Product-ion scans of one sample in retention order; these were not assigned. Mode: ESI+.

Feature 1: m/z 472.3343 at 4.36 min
104.9916	54
360.3216	368
376.2881	135
382.2976	53
390.3343	999
390.3602	44
412.2607	102
412.2921	111
413.2718	93
414.2718	144
436.3085	71
472.3391	466

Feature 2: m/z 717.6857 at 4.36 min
184.0737	84
350.3390	332
379.2695	96
406.3517	50
602.5251	182
687.6737	999

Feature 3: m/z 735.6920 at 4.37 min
184.0694	106
185.0792	97
285.1559	53
350.3395	999
363.3252	120
397.2928	645
398.2956	896
398.3963	236
398.4216	158
546.4629	221
675.5336	82
687.6471	124
687.6865	476
699.6630	84
717.6570	85
717.6779	423
718.4558	339
718.5050	127

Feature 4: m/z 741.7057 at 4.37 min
59.0623	142
120.9696	122
350.3470	138
351.3429	622
374.3622	999
386.3539	72
431.2137	268

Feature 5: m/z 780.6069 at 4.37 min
104.9905	59
184.0721	217
360.3223	514
361.3228	470
377.3053	67
390.3466	114
413.2426	47
413.2647	999
442.3181	353
443.2789	98
443.3116	98
443.3355	381
443.3556	49
592.8058	113
595.5237	254
714.6230	62
762.5100	393
780.6064	952

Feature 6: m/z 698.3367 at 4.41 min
360.3245	999
361.3285	941
625.2517	49

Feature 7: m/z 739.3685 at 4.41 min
224.1717	371
296.2298	427
401.3148	496
402.3362	994
624.5236	310
722.4817	666
722.6581	999

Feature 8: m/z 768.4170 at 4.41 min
88.1144	132
184.0679	159
184.0773	461
362.2838	134
394.2592	512
395.2603	233
429.2370	486
429.2552	267
430.2379	389
431.2133	292
431.2499	97
569.4568	224
627.5184	999
750.5241	64
751.5278	129

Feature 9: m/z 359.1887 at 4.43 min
149.1255	45
325.3246	132
341.3597	237
342.0900	260
342.1064	279
342.1616	68
342.3548	999

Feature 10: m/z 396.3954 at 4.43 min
59.0636	999
338.3397	306
396.3946	571

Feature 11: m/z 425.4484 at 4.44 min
88.0761	123
88.1134	999
425.4452	236

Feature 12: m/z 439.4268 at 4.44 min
60.0471	83
102.0925	999
102.1281	47
338.3421	381
439.4255	500

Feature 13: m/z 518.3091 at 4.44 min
180.9784	129
181.0936	39
360.3225	543
458.2834	93
483.3969	32
518.3120	999

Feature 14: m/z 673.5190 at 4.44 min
184.0727	339
240.2278	15
301.2906	31
319.2992	69
321.3072	27
336.3234	179
338.3412	120
639.5920	23
639.6157	58
656.6169	26
656.6428	30
673.5250	999

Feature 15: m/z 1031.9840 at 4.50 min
357.3136	152
525.9806	645
694.6467	999
695.1497	47
863.3135	681
863.8168	41
1031.9790	283

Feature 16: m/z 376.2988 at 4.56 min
88.1135	17
256.9644	26
267.2657	21
293.1600	17
293.1967	9
316.0025	18
341.2165	38
341.2693	85
341.3044	181
359.1702	9
359.2671	9
359.2823	10
359.3143	125
374.2700	23
376.2957	999

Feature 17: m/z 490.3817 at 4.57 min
55.0554	18
83.0829	15
100.1133	351
149.0217	16
165.0950	23
207.1025	124
249.0648	17
297.2440	19
305.1278	36
361.1923	162
391.2838	25
417.2509	139
431.3788	19
455.3369	91
473.3190	270
473.3979	177
473.4207	15
490.3862	999

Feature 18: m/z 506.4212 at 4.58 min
88.1133	658
116.1456	52
321.1207	35
377.1846	254
433.2508	207
488.3524	41
489.3064	429
489.3806	31
506.4186	999

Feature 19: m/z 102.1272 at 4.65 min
58.0694	112
60.0484	761
60.0839	239
74.0999	74
102.1292	999

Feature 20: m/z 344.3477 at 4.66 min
98.9871	59
152.0624	28
174.9919	58
215.0201	27
233.0388	28
250.9984	22
327.0053	99
327.0785	491
327.2028	102
344.3487	999

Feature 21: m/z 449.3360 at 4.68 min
59.0638	499
139.0775	24
431.3818	27
449.3381	999

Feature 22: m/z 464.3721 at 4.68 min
74.0985	999
101.1052	41
171.1350	50
275.1568	43
343.0027	67
400.3600	41
404.3566	153
419.3186	195
428.3611	64
429.3791	96
431.0825	75
446.3715	275
447.4039	170

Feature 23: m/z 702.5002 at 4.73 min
184.0726	211
207.0315	16
223.0633	48
266.9984	43
281.0499	62
297.0820	32
315.0956	11
341.0178	87
355.0696	211
369.2262	9
371.0999	224
429.0878	150
445.1187	162
519.1376	13
667.1758	52
685.1885	10
702.5036	999

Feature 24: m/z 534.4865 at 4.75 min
88.1135	699
447.3819	276
534.4861	999

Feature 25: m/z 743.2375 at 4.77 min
59.0641	124
184.0695	26
195.0068	6
222.0087	21
262.1723	61
522.4446	32
560.4498	42
560.4781	14
628.5195	26
628.5495	10
658.4938	45
683.0148	16
684.4470	82
708.5305	5
712.3621	37
725.5430	27
743.2318	999

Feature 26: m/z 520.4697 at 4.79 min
59.0645	201
74.0984	829
88.1171	103
100.1147	49
102.1266	222
130.1583	42
133.0821	154
177.1101	48
221.1347	72
264.2694	286
447.3815	999
503.3162	517

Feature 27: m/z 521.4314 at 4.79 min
59.0633	210
74.0983	39
74.1064	13
75.1014	13
102.1255	17
103.0880	15
210.1825	36
270.2782	63
448.3915	115
463.3913	16
503.4071	34
521.4346	999

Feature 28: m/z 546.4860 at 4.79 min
100.1113	72
429.3730	54
447.3797	999
529.3770	69
546.4813	356

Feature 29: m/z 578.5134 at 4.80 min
132.1375	999

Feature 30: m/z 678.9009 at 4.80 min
126.0549	172
138.0535	102
144.0638	128
167.0338	85
184.0699	154
186.0772	226
197.0464	113
204.0850	662
264.2661	931
274.0909	596
292.0998	348
366.1359	137
502.4943	386
520.5122	999
521.5201	184
538.5177	297
669.8984	390
678.9028	485

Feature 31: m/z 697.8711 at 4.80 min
132.1378	33
204.0938	36
261.0320	17
264.2679	142
360.3279	71
363.0578	20
363.0848	20
441.7912	45
464.1208	38
520.5079	287
543.3228	280
552.3345	180
566.1320	34
638.5071	18
654.1423	27
654.1591	18
688.8695	299
697.8758	999

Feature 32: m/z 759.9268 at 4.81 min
138.0561	105
167.0319	84
168.0631	85
204.0859	265
264.2696	300
274.0913	791
292.1032	544
366.1374	531
454.1578	311
502.5006	132
520.5096	719
538.5152	121
605.3738	95
614.3807	309
657.2285	374
682.5537	149
700.5668	77
759.9257	999

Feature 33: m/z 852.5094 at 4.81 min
573.4814	55
574.4908	74
575.4909	206
601.5166	999
794.5258	55
835.4986	225
852.5217	596

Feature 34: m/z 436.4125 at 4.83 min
71.0889	69
85.1025	44
127.1471	41
149.0232	909
167.0348	110
275.1606	198
279.1588	140
391.2840	678
419.3145	999
419.3858	750
436.4133	964

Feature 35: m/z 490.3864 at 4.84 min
83.0899	28
100.1122	386
102.1287	19
165.0928	42
207.1012	98
207.1106	27
253.1263	30
429.3639	122
455.3347	80
473.3745	21
473.3961	306
490.3872	999

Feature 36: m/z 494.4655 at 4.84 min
59.0640	205
95.0926	10
102.1318	57
103.0851	10
103.1288	16
149.0137	19
364.1778	29
434.3544	85
436.2508	32
449.3839	59
477.3053	45
477.3670	45
494.4669	999

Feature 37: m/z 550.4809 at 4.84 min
88.1133	425
89.1203	29
132.1363	153
211.1852	20
318.1115	37
427.3512	71
449.3809	44
487.3887	61
490.2511	23
533.4193	48
550.4781	999

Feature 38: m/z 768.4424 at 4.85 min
138.0556	197
184.0737	155
204.0857	411
264.2679	222
274.0906	923
292.1043	876
366.1398	697
454.1499	305
502.4969	149
520.5042	855
538.5097	267
585.4592	135
605.3765	302
614.3820	398
657.2251	578
682.5862	155
759.9240	999
760.4225	231

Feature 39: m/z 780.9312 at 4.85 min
59.0606	224
138.0567	343
179.0269	130
184.0718	882
264.2649	158
274.0920	322
316.1122	432
334.1057	267
366.1472	186
496.1601	108
520.5260	999
621.4227	121
650.4332	993
666.4246	126
721.2863	523
721.5091	392
722.5301	262

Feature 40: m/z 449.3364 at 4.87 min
59.0638	511
431.3844	27
449.3348	999

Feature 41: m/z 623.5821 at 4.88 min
59.0642	67
210.1821	14
227.2055	14
228.1830	6
286.2482	139
337.2740	24
482.4259	9
547.5115	87
623.5781	999

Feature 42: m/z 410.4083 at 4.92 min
59.0643	819
132.1381	123
149.0232	166
150.0255	147
151.0267	68
280.1563	34
327.2041	36
350.3452	85
393.2909	243
410.4094	999

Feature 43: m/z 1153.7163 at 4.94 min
264.2704	44
502.5061	21
520.5057	377
538.5201	79
682.5569	209
700.5680	251
844.6122	143
862.5995	31
1135.7085	389
1153.7090	999

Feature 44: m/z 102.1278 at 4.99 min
58.0688	96
60.0485	751
60.0840	283
74.0984	75
102.1292	999

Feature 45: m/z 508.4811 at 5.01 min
59.0628	159
59.0844	14
118.1239	100
445.3841	28
447.3910	14
449.3740	19
450.4337	9
467.3797	10
491.3013	74
491.4249	15
491.4781	15
508.4862	999

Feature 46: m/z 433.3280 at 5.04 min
57.0685	12
59.0634	25
71.0889	14
71.0946	83
85.1007	34
133.0958	28
141.1613	49
149.0250	265
165.1012	32
275.1659	68
289.1773	140
293.1624	42
388.3709	49
416.2341	50
416.2643	33
433.3273	999

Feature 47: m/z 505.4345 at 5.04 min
59.0637	205
231.1367	17
427.3524	74
447.3773	33
487.3770	132
488.3306	9
505.4351	999

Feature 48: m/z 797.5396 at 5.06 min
184.0698	88
264.2697	73
337.2701	167
339.2870	88
363.2905	208
389.3122	75
502.5041	49
504.5251	46
520.5064	164
597.4800	90
598.4942	229
682.5621	664
700.5688	294
731.2561	95
739.5809	56
779.5358	98
780.5318	397
797.5479	999

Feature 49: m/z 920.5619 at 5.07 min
577.5163	999
625.5063	58
643.5168	44
643.5369	94
860.4512	50
860.4772	69
903.5351	536
920.5694	60

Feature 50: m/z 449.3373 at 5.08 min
59.0637	718
449.3365	999

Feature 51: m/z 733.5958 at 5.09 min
184.0728	316
675.5412	999
698.5594	40

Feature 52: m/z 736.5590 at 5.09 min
184.0724	157
678.5028	999
736.5565	196

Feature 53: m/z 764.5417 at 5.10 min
311.2563	806
313.2723	950
337.2723	882
339.2875	851
548.4715	68
575.4970	99
711.4946	59
729.5039	229
747.5110	999
764.5352	850

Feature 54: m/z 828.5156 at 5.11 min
550.4871	46
551.4899	130
577.5157	999
811.4838	192
828.5169	354

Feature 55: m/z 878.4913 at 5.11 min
204.0843	49
313.2741	46
366.1403	145
512.1903	133
599.5025	280
600.5070	310
601.5073	999
700.5028	45
820.5486	58
844.5976	41
860.5688	53
860.6061	71
861.5286	284
869.9617	102

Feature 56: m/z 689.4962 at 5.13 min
184.0724	247
495.4380	58
517.4244	72
641.4153	136
678.5051	999
679.5045	40
689.5027	258

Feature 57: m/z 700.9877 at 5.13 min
146.9803	267
495.4388	374
496.4438	141
517.4252	654
518.4222	251
641.4133	999
642.4185	451
700.9873	756

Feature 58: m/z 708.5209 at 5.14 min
184.0704	39
313.2736	212
454.2807	34
517.4208	15
523.4727	209
525.4457	21
549.4647	23
549.4904	47
593.5151	38
641.4025	25
649.4409	20
650.4689	27
650.5090	39
650.5196	49
691.4914	41
700.4919	108
701.4935	42
708.5120	999

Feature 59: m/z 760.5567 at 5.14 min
184.0725	186
641.4108	41
700.4869	377
702.5052	999

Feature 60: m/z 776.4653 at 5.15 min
184.0740	999
282.0403	115
383.2448	144
450.2964	414
467.3631	92
467.3898	74
495.4408	239
504.3417	127
522.3564	208
548.2671	328
591.4996	78
593.4455	326
657.3723	129
678.5085	115
716.4559	556
717.4212	179
717.4496	201
758.5749	101

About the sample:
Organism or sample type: Homo sapiens
Genotype: scrambled shRNA control
Material: cultured cells
Strain: GSC 8-11
Study: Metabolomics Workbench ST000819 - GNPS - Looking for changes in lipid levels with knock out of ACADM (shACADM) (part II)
